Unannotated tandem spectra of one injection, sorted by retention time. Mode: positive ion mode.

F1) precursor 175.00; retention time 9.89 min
tall, above 40% of base peak | 51.023 / 63.023 / 65.039 / 89.045 / 91.059 / 107.087 / 115.054
medium, 10-40% | 77.041 / 79.059 / 93.074 / 95.053 / 105.071 / 119.086 / 132.081 / 148.112 / 155.049 / 171.044 / 172.076

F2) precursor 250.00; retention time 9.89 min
tall, above 40% of base peak | 59.061 / 65.039 / 73.065 / 89.066 / 91.059 / 115.054 / 117.091
medium, 10-40% | 53.039 / 59.049 / 77.041 / 79.059 / 89.045 / 95.053 / 107.087 / 128.062 / 195.113 / 199.039 / 235.039

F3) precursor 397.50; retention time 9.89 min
tall, above 40% of base peak | 59.061
medium, 10-40% | 59.050 / 79.059 / 89.066 / 91.060 / 103.078
short, below 10% | 55.055 / 67.054 / 77.041 / 81.077 / 93.074 / 95.054 / 103.057 / 105.071 / 115.054 / 124.076 / 128.062 / 133.086

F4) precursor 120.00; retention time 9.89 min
tall, above 40% of base peak | 55.055 / 65.039 / 79.059 / 81.065 / 91.059 / 96.073
medium, 10-40% | 50.016 / 51.023 / 53.039 / 60.045 / 67.054 / 80.054 / 81.077 / 83.068 / 95.053 / 96.085 / 105.046 / 105.071

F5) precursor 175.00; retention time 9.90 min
tall, above 40% of base peak | 51.023 / 63.023 / 65.039 / 79.059 / 89.045 / 91.059 / 107.087 / 115.054 / 119.086 / 155.049 / 171.044
medium, 10-40% | 77.041 / 93.074 / 105.071 / 121.101 / 132.081 / 148.112 / 172.076

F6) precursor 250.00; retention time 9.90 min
tall, above 40% of base peak | 59.061 / 73.065 / 89.066 / 91.059 / 115.054 / 117.091
medium, 10-40% | 53.039 / 59.049 / 65.039 / 77.041 / 79.059 / 89.045 / 95.053 / 107.087 / 128.062 / 195.113 / 199.039 / 213.055

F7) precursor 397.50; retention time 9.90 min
tall, above 40% of base peak | 59.061
medium, 10-40% | 79.059 / 89.066 / 91.059 / 103.078
short, below 10% | 55.055 / 65.039 / 67.054 / 77.041 / 81.077 / 93.074 / 95.054 / 103.057 / 105.071 / 115.054 / 124.076 / 128.062 / 133.086

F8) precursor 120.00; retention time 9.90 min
tall, above 40% of base peak | 55.055 / 65.039 / 67.054 / 79.059 / 81.065 / 91.059 / 96.073
medium, 10-40% | 50.015 / 51.023 / 53.039 / 80.054 / 81.077 / 83.068 / 95.053 / 96.085 / 105.046 / 105.071 / 110.060

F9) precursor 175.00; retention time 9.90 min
tall, above 40% of base peak | 51.023 / 63.023 / 65.039 / 77.041 / 79.059 / 89.045 / 91.059 / 93.074 / 105.071 / 107.087 / 115.054 / 119.086 / 121.101 / 155.049 / 171.044
medium, 10-40% | 81.077 / 95.053 / 130.065

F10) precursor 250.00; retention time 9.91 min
tall, above 40% of base peak | 73.065 / 89.066 / 91.059 / 115.054 / 117.091
medium, 10-40% | 53.039 / 59.061 / 65.039 / 77.041 / 79.059 / 89.045 / 95.053 / 105.046 / 107.087 / 128.062 / 199.039 / 213.055 / 235.039

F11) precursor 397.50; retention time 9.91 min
tall, above 40% of base peak | 59.061
medium, 10-40% | 79.059 / 89.066 / 91.059 / 103.078
short, below 10% | 53.039 / 55.055 / 65.039 / 67.054 / 77.041 / 81.077 / 93.074 / 95.054 / 103.057 / 105.071 / 115.054 / 128.062 / 133.086

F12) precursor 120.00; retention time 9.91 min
tall, above 40% of base peak | 55.055 / 65.039 / 79.059 / 81.065 / 91.059 / 96.073
medium, 10-40% | 50.016 / 51.023 / 53.039 / 60.045 / 67.054 / 80.054 / 81.077 / 83.068 / 95.054 / 96.085 / 105.071 / 110.060

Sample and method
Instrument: Q Exactive HF-X
Run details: extract: water (water-soluble organic compounds); material: urban dust reference material; run type: standard
Data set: MCOH LC-Orbitrap HRMS ESI+ WSOC Dataset
